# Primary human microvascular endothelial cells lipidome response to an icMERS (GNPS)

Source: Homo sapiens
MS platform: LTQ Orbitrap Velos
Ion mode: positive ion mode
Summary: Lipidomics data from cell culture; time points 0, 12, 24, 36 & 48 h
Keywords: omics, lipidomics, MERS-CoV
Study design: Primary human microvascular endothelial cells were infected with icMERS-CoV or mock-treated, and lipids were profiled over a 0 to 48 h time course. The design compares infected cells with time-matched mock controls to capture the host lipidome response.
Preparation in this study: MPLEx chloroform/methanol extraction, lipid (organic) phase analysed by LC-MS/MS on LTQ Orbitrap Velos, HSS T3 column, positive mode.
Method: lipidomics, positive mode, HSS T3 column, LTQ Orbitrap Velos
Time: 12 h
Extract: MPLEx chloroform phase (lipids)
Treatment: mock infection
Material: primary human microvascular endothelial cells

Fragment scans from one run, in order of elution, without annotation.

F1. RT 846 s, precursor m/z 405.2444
{"peak_mz": [303.1807, 375.2505, 170.1410, 169.1332, 291.1934, 321.1913, 219.1235], "h": [100, 56, 55, 9, 9, 7, 2]}

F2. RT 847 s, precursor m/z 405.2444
{"peak_mz": [303.2018, 375.2820, 170.1585, 387.3430, 169.1529, 331.2363], "h": [100, 80, 21, 5, 5, 2]}

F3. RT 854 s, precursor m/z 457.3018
{"peak_mz": [399.2684, 439.2321, 440.2402, 401.2698, 383.2655, 397.1906, 394.4597, 313.1920, 422.2504, 411.2824, 412.3772, 421.4370, 335.3162, 295.1801], "h": [100, 18, 11, 5, 4, 3, 3, 3, 3, 3, 3, 2, 2, 2]}

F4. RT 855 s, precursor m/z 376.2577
{"peak_mz": [358.3309, 293.2251, 359.2045, 291.2860, 292.2142, 274.2708, 302.2797, 318.2755, 275.2491, 357.3941, 259.1744, 317.3044, 341.2021, 157.1568, 331.3086, 99.1221, 209.2462, 319.2502], "h": [100, 42, 41, 41, 32, 29, 20, 19, 14, 13, 9, 9, 7, 7, 7, 7, 6, 6]}

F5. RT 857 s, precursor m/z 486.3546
{"peak_mz": [441.3169, 399.1852, 469.2750, 315.1872, 360.2498, 468.3153, 359.2073, 374.3604, 477.2120, 357.1953, 427.3834, 423.3275, 477.9373, 347.3763, 440.5256, 116.0859, 383.2708, 133.1134], "h": [100, 87, 33, 33, 29, 23, 16, 13, 12, 11, 11, 10, 10, 7, 6, 6, 6, 6]}

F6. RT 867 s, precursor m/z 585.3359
{"peak_mz": [371.2528, 216.1015, 538.4796, 298.2167, 568.4684, 453.3150, 159.0788, 567.3508, 331.2086, 576.7083, 123.1406, 255.2416, 555.3690, 242.1934, 397.3733, 416.3922], "h": [100, 90, 13, 13, 8, 6, 5, 4, 4, 3, 3, 3, 2, 2, 2, 2]}

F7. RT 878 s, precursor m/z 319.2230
{"peak_mz": [301.2285, 197.1379, 263.0909, 207.0964, 149.0833, 179.1000, 151.0741, 217.1408, 261.1531, 135.0917, 165.1212, 273.2372, 191.1274, 219.1697, 283.2362, 123.1166, 235.2597, 302.1091], "h": [100, 91, 84, 21, 18, 16, 12, 9, 9, 8, 8, 8, 6, 5, 5, 5, 5, 5]}

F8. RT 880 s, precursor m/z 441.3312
{"peak_mz": [315.1739, 423.2853, 441.3278, 334.9911, 291.2318, 424.3200, 381.3064, 133.0254, 385.2756, 391.7816, 216.1066, 209.1479, 396.2804, 383.2159, 367.3903, 395.1943], "h": [100, 16, 10, 9, 7, 4, 4, 4, 3, 3, 3, 2, 2, 2, 2, 2]}

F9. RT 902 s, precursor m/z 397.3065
{"peak_mz": [271.1199, 379.2843, 355.2418, 275.1201, 337.3473, 351.3198, 361.3874, 291.2715, 341.3141, 323.3054, 149.1121, 380.4062, 333.3455, 297.0613, 253.2586, 177.1767, 257.2467], "h": [100, 42, 28, 11, 7, 6, 4, 4, 3, 3, 3, 3, 2, 2, 2, 2, 2]}

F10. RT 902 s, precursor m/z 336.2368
{"peak_mz": [319.3162, 301.3105, 318.2728, 280.2548, 212.1840, 291.2440, 240.2406, 226.2826, 224.2057, 254.2542, 266.1769, 277.3460, 149.1743, 238.2308, 165.1620, 252.2451, 210.2525, 156.1650], "h": [100, 34, 26, 6, 6, 5, 5, 5, 4, 4, 3, 3, 3, 3, 3, 3, 3, 2]}

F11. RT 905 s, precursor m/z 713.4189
{"peak_mz": [499.3256, 216.0943, 298.1812, 581.4205, 613.2455, 416.2459, 704.6761, 500.3904, 538.3685, 582.4626, 159.0278, 695.6365, 614.0399, 696.6063, 459.2866, 217.1257, 242.1071, 367.3155], "h": [100, 93, 66, 39, 11, 10, 10, 8, 6, 6, 6, 5, 4, 4, 4, 4, 3, 3]}

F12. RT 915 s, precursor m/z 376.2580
{"peak_mz": [358.3007, 291.1950, 293.1998, 292.2038, 274.1489, 359.1966, 275.1831, 302.2722, 318.1842, 259.1517, 319.1059, 260.1415, 341.2543, 317.3215, 331.1718, 98.0782, 157.0739, 316.3407], "h": [100, 41, 37, 36, 33, 32, 26, 16, 14, 14, 12, 11, 9, 9, 7, 6, 5, 5]}

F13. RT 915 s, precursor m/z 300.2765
{"peak_mz": [300.2762, 140.1430, 263.7325, 239.2357, 264.2339, 291.7639, 282.2797, 141.1468], "h": [100, 36, 15, 3, 2, 1, 1, 1]}

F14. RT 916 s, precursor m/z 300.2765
{"peak_mz": [140.0942, 263.8695, 282.2875, 283.2090, 239.2692, 291.7716, 244.0009, 265.0689, 240.2614, 244.8541, 255.1928], "h": [100, 63, 35, 26, 18, 15, 8, 4, 3, 3, 2]}

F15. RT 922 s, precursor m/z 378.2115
{"peak_mz": [304.2313, 360.2939, 303.2279, 234.1520, 123.1160, 367.7701, 335.9100, 281.2511], "h": [100, 23, 16, 16, 11, 9, 8, 7]}

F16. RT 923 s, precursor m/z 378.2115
{"peak_mz": [360.2812, 361.2613, 304.2937, 228.2405, 333.2673, 227.2575, 332.3370, 99.0767, 308.3109, 336.3426, 195.1303, 303.3365, 320.3111, 318.3291, 113.0695, 342.3061, 321.1966, 292.2305], "h": [100, 52, 44, 22, 15, 13, 12, 11, 11, 9, 8, 8, 7, 7, 7, 6, 6, 6]}

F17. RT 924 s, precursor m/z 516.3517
{"peak_mz": [471.3315, 499.4188, 359.2102, 404.3729, 498.6861, 377.2964, 277.3284, 373.3306, 507.7558, 481.3586, 387.2274, 253.2377, 403.4850], "h": [100, 55, 49, 10, 8, 7, 7, 5, 4, 4, 3, 2, 2]}

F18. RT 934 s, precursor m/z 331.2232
{"peak_mz": [261.1562, 313.2841, 303.2574, 312.3369, 149.1078, 247.1967, 191.2074, 275.1909, 285.2302, 209.1543, 205.1635, 314.2241, 229.1536, 233.1685, 273.2586, 203.1575, 271.2173, 269.3024], "h": [100, 23, 7, 7, 6, 6, 5, 5, 4, 4, 3, 3, 3, 3, 3, 3, 3, 2]}

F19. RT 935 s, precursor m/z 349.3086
{"peak_mz": [349.3049, 109.1008, 123.1165, 151.1478, 137.1322, 111.1164, 331.2618, 149.1322, 95.0850, 125.0957, 121.1008, 123.0802, 97.0643, 191.1791, 97.1008, 149.0592, 165.1632, 240.2683], "h": [100, 30, 23, 16, 14, 12, 12, 11, 11, 10, 8, 8, 8, 8, 8, 8, 7, 6]}

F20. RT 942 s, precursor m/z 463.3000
{"peak_mz": [445.3504, 454.6815, 405.2874, 255.2238, 370.7215, 446.2643, 403.4423, 376.3403, 351.3287, 371.3314, 427.4256, 417.3263, 209.1716, 444.4025, 428.2588, 455.4193, 389.3366, 349.1926], "h": [100, 70, 59, 31, 30, 26, 17, 16, 9, 9, 8, 8, 8, 7, 6, 6, 6, 6]}

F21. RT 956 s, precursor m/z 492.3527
{"peak_mz": [405.3005, 379.3141, 380.3024, 474.4072, 475.3194, 483.8803, 392.7528, 404.4033, 447.4091], "h": [100, 14, 12, 11, 9, 9, 6, 2, 2]}

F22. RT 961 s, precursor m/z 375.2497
{"peak_mz": [291.2285, 274.2049, 259.1631, 318.2246, 317.2643, 357.3151, 292.1917, 331.2964, 358.2616, 315.3043, 301.1499, 217.2744, 319.2152, 232.2014, 330.2646, 347.2838, 293.2108], "h": [100, 66, 33, 20, 17, 15, 6, 6, 5, 5, 4, 4, 4, 3, 3, 2, 2]}

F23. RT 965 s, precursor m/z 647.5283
{"peak_mz": [647.5301, 140.1431, 563.3684, 600.5312, 508.3951, 535.4066, 526.4579, 460.4109, 406.2225, 534.4115, 507.3067, 486.4267, 629.5204, 462.2853, 489.2963, 396.2709, 414.3330, 545.3583], "h": [100, 44, 31, 19, 17, 12, 9, 6, 5, 5, 4, 4, 4, 3, 3, 3, 3, 3]}

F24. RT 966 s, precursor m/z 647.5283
{"peak_mz": [535.4547, 508.4175, 600.5563, 629.5064, 563.3968, 545.3860, 547.6393, 526.4734, 534.7291, 630.5046, 460.3769, 546.4974, 396.2475, 564.4594, 140.1296, 536.5027, 591.4284, 638.8239], "h": [100, 71, 38, 28, 27, 11, 10, 9, 7, 7, 4, 4, 4, 4, 4, 4, 3, 3]}

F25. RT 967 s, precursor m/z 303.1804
{"peak_mz": [285.2073, 246.8776, 190.8251, 219.1027, 149.1205, 233.1714, 257.2194, 229.1679, 135.1685, 181.1991, 245.2730, 201.1399, 163.1330, 275.2647, 261.2897, 286.1962, 215.1916, 247.8537], "h": [100, 91, 47, 18, 17, 12, 11, 10, 10, 9, 9, 8, 8, 7, 6, 6, 5, 5]}

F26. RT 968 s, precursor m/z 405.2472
{"peak_mz": [303.1807, 375.2505, 291.1935, 321.1914, 251.1976, 135.0663, 219.1236, 220.1076], "h": [100, 55, 20, 9, 4, 3, 3, 2]}

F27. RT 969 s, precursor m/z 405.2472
{"peak_mz": [303.2384, 375.2895, 387.3680, 331.2560, 251.2377], "h": [100, 86, 14, 2, 2]}

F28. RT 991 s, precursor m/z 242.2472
{"peak_mz": [224.2070, 225.1375, 207.2292, 206.1875, 144.1541, 172.1816, 223.2719, 214.9418, 71.0834, 187.1748, 200.1345, 130.1730, 158.1895, 165.1650, 182.2286, 237.0112, 178.1479, 128.9622], "h": [100, 32, 23, 17, 14, 12, 6, 6, 5, 4, 4, 4, 4, 3, 3, 2, 2, 2]}

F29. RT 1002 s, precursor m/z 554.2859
{"peak_mz": [413.2577, 537.3401, 227.1689, 509.3561, 255.3167, 536.2548, 354.4040], "h": [100, 37, 24, 10, 5, 5, 3]}

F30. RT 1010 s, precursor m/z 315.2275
{"peak_mz": [297.2788, 117.0880, 259.1956, 298.2907, 149.0950, 203.1470, 193.2102, 209.1537, 287.2758, 231.1785, 165.1621, 273.0619, 177.1608, 233.1828, 245.1815, 133.1606, 191.1031, 257.2886], "h": [100, 80, 45, 36, 34, 29, 22, 21, 20, 20, 19, 18, 18, 18, 17, 15, 15, 13]}
